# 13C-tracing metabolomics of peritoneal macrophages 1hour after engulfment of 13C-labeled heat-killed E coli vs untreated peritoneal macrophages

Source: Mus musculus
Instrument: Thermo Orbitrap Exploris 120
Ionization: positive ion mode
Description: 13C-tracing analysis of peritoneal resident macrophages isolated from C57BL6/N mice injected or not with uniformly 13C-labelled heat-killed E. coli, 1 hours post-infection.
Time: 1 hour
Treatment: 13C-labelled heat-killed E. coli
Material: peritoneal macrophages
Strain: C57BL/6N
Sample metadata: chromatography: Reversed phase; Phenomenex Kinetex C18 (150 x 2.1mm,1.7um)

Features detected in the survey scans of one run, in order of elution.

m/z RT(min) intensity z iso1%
357.348 2.07 7.0e4 - -
399.740 2.07 6.3e4 - -
480.345 2.08 1.9e5 - -
341.353 2.08 1.9e5 - -
210.185 2.08 1.3e5 - -
243.195 2.08 1.2e5 - -
323.183 2.08 9.4e4 - -
302.364 2.08 9.1e4 - -
484.385 2.08 8.9e4 - -
81.619 2.08 8.8e4 - -
169.159 2.08 8.2e4 - -
716.560 2.08 8.0e4 - -
283.190 2.08 6.6e4 - -
746.571 2.08 1.1e6 - -
429.399 2.08 7.6e5 - -
450.358 2.08 6.1e5 1 31
719.542 2.08 4.4e5 - -
84.510 2.08 3.5e5 - -
427.392 2.08 2.9e5 - -
423.235 2.08 2.8e5 - -
225.149 2.08 2.6e5 - -
81.395 2.08 2.5e5 - -
788.671 2.08 2.3e5 - -
255.232 2.08 2.1e5 - -
263.178 2.08 1.8e5 - -
242.284 2.08 1.8e5 - -
87.401 2.08 1.5e5 - -
428.396 2.08 1.5e5 - -
84.621 2.08 1.4e5 - -
748.576 2.08 1.3e5 - -
258.338 2.08 1.2e5 - -
383.243 2.08 1.1e5 - -
81.507 2.08 9.9e4 - -
563.377 2.08 9.7e4 - -
401.287 2.08 9.1e4 - -
425.386 2.08 8.6e4 - -
90.009 2.08 8.4e4 - -
241.180 2.08 8.2e4 - -
793.559 2.08 7.9e4 - -
452.277 2.08 7.5e4 - -
780.589 2.08 7.5e4 - -
346.259 2.08 6.9e4 - -
426.389 2.08 6.7e4 - -
87.512 2.08 6.3e4 - -
823.641 2.08 6.3e4 - -
789.621 2.09 1.1e6 1 27
725.532 2.09 2.3e5 - -
770.607 2.09 2.1e5 - -
703.544 2.09 2.0e5 - -
279.157 2.09 1.5e5 - -
815.637 2.09 1.4e5 - -
418.280 2.09 1.4e5 - -
169.122 2.09 1.1e5 - -
445.314 2.09 1.0e5 - -
558.421 2.09 9.1e4 - -
273.242 2.09 8.2e4 - -
478.293 2.09 7.5e4 - -
267.196 2.09 6.5e4 - -
727.566 2.09 6.0e4 - -
750.624 2.09 5.8e4 - -
327.008 2.09 7.5e5 1 9
311.185 2.09 7.0e5 1 20
284.295 2.09 3.7e5 1 24
807.573 2.09 2.6e5 - -
331.002 2.09 2.5e5 - -
333.167 2.09 1.8e5 - -
299.183 2.09 1.3e5 - -
239.162 2.09 1.1e5 - -
574.416 2.09 1.1e5 - -
247.227 2.09 9.3e4 - -
521.512 2.09 8.1e4 - -
810.528 2.09 6.2e4 - -
414.389 2.10 4.6e5 - -
444.368 2.10 2.0e5 1 28
412.382 2.10 1.9e5 - -
403.139 2.10 1.4e5 - -
422.324 2.10 1.4e5 - -
159.151 2.10 9.4e4 - -
530.390 2.10 7.4e4 - -
739.547 2.10 5.7e4 - -
616.177 2.10 2.2e5 1 39
476.374 2.10 1.6e5 - -
199.181 2.10 1.4e5 - -
235.132 2.10 1.1e5 - -
73.065 2.10 9.3e4 - -
312.326 2.10 7.3e4 - -
209.154 2.11 5.7e5 - -
102.092 2.11 2.8e5 - -
745.592 2.11 1.6e5 - -
489.340 2.11 9.7e4 - -
82.048 2.11 8.5e4 - -
486.364 2.11 7.9e4 - -
457.205 2.11 7.0e4 - -
87.092 2.11 6.0e5 - -
151.112 2.11 2.1e5 - -
99.092 2.11 2.0e5 - -
87.055 2.11 1.3e5 - -
343.118 2.11 7.7e4 - -
124.087 2.11 1.0e6 - -
113.071 2.11 1.0e6 - -
110.071 2.11 7.4e5 - -
101.071 2.11 6.2e5 - -
128.118 2.11 5.1e5 - -
235.133 2.11 4.8e5 1 16
111.092 2.11 4.7e5 - -
97.076 2.11 4.3e5 - -
840.562 2.11 3.1e5 - -
177.127 2.11 2.9e5 - -
115.050 2.11 2.6e5 - -
370.367 2.11 2.3e5 - -
397.201 2.11 2.2e5 - -
271.188 2.11 1.7e5 - -
177.055 2.11 1.7e5 - -
76.039 2.11 1.6e5 - -
149.023 2.11 1.2e5 - -
549.380 2.11 1.0e5 - -
452.249 2.11 9.4e4 - -
91.505 2.11 7.3e4 - -
263.162 2.11 7.2e4 - -
462.249 2.11 6.7e4 - -
851.398 2.12 1.2e6 1 55
99.056 2.12 6.5e5 - -
846.443 2.12 5.5e5 1 62
281.138 2.12 4.7e5 - -
140.082 2.12 3.8e5 - -
814.634 2.12 2.7e5 - -
867.372 2.12 2.6e5 1 57
295.118 2.12 2.1e5 - -
255.582 2.12 1.9e5 - -
299.149 2.12 1.6e5 - -
135.081 2.12 1.5e5 - -
136.087 2.12 1.3e5 - -
483.249 2.12 1.1e5 - -
149.082 2.12 9.7e4 - -
95.061 2.12 9.5e4 - -
129.066 2.12 8.2e4 - -
528.411 2.12 6.2e4 - -
295.190 2.12 1.2e6 1 18
172.170 2.12 4.4e5 - -
507.831 2.12 2.7e5 2 48
428.374 2.12 2.3e5 1 34
372.347 2.12 2.3e5 - -
529.844 2.12 1.7e5 - -
255.195 2.12 1.1e5 - -
277.177 2.12 1.1e5 - -
775.606 2.12 1.1e5 - -
112.520 2.12 9.2e4 - -
527.868 2.12 7.9e4 - -
371.327 2.13 1.1e6 1 21
766.575 2.13 4.7e5 1 49
702.544 2.13 4.3e5 - -
744.589 2.13 3.2e5 - -
505.353 2.13 2.2e5 2 66
393.309 2.13 2.1e5 - -
488.296 2.13 1.9e5 - -
728.559 2.13 1.6e5 - -
219.138 2.13 1.1e5 - -
217.122 2.13 9.7e4 - -
87.625 2.13 9.6e4 - -
454.352 2.13 9.4e4 - -
678.507 2.13 9.3e4 - -
746.606 2.13 9.5e5 - -
735.574 2.13 8.9e5 - -
747.574 2.13 5.3e5 - -
772.586 2.13 4.6e5 - -
485.818 2.13 4.4e5 2 36
452.373 2.13 3.3e5 1 36
772.622 2.13 3.1e5 - -
812.618 2.13 3.1e5 - -
297.242 2.13 2.9e5 - -
483.340 2.13 2.8e5 2 73
466.282 2.13 2.3e5 2 49
84.286 2.13 1.5e5 - -
827.492 2.13 1.4e5 1 60
771.609 2.13 1.3e5 - -
206.190 2.13 1.1e5 - -
838.629 2.13 9.8e4 - -
538.520 2.14 6.9e5 1 35
201.185 2.14 6.2e5 - -
463.805 2.14 5.2e5 2 46
785.590 2.14 4.8e5 - -
796.622 2.14 3.8e5 - -
461.327 2.14 3.2e5 2 52
183.174 2.14 2.0e5 - -
730.540 2.14 1.8e5 - -
774.638 2.14 1.6e5 - -
165.164 2.14 9.1e4 - -
293.172 2.14 9.0e4 - -
227.164 2.14 6.6e4 - -
243.195 2.14 6.6e4 - -
791.626 2.14 6.5e4 - -
373.295 2.14 1.1e6 1 26
441.792 2.14 4.6e5 2 57
414.358 2.14 3.7e5 1 29
444.269 2.14 2.6e5 2 40
343.267 2.14 1.9e5 - -
860.594 2.14 1.3e5 - -
865.550 2.14 1.1e5 - -
201.127 2.14 1.1e5 - -
391.305 2.15 9.4e5 1 22
